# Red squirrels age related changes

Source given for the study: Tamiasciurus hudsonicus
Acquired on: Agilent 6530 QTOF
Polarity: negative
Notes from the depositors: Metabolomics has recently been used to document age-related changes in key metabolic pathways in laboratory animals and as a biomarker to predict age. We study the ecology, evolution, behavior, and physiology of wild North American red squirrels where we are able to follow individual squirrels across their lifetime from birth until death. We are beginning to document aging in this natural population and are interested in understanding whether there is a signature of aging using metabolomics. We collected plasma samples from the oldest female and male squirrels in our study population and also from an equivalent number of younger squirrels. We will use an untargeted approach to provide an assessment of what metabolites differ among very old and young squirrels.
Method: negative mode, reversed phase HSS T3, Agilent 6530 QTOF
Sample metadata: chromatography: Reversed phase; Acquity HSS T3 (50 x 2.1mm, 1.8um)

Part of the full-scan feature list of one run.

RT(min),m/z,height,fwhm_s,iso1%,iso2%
21.90,790.472,2.6e3,5,59,-
21.90,478.298,2.5e3,3,-,-
21.90,790.548,2.0e3,4,-,-
21.90,497.321,1.6e3,2,-,-
21.90,611.249,1.5e3,6,44,-
21.90,668.271,1.4e3,4,40,-
21.91,407.278,1.8e3,4,-,-
21.91,598.270,1.5e3,5,-,-
21.92,451.281,2.3e3,6,-,-
21.92,448.156,2.2e3,8,-,-
21.92,535.391,1.4e3,5,39,-
21.93,271.228,8.4e3,4,18,-
21.93,369.213,5.2e3,4,25,-
21.93,455.209,5.1e3,3,-,-
21.93,405.264,3.9e3,4,-,-
21.93,880.533,2.0e3,6,-,-
21.94,639.462,8.4e3,3,47,20
21.94,419.154,7.8e3,4,38,-
21.94,543.389,4.5e3,4,33,-
21.94,447.101,1.8e3,4,-,-
21.94,503.328,1.6e3,6,-,-
21.94,467.161,1.4e3,4,-,-
21.95,379.204,9.5e3,3,-,-
21.95,663.461,6.6e3,3,37,23
21.95,293.212,5.1e3,2,23,-
21.95,349.238,4.4e3,14,31,-
21.95,359.218,4.3e3,6,-,-
21.95,438.130,3.6e3,7,-,-
21.95,440.137,2.0e3,4,-,-
21.95,687.458,2.0e3,4,51,-
21.95,729.432,2.0e3,3,-,-
21.95,115.040,1.8e3,3,-,-
21.95,517.173,1.7e3,3,-,-
21.95,439.145,1.6e3,3,-,-
21.95,523.191,1.6e3,8,-,-
21.95,495.329,1.6e3,13,-,-
21.95,719.405,1.5e3,3,-,-
21.95,446.099,1.5e3,4,-,-
21.95,444.097,1.5e3,3,-,-
21.95,459.141,1.4e3,5,-,-
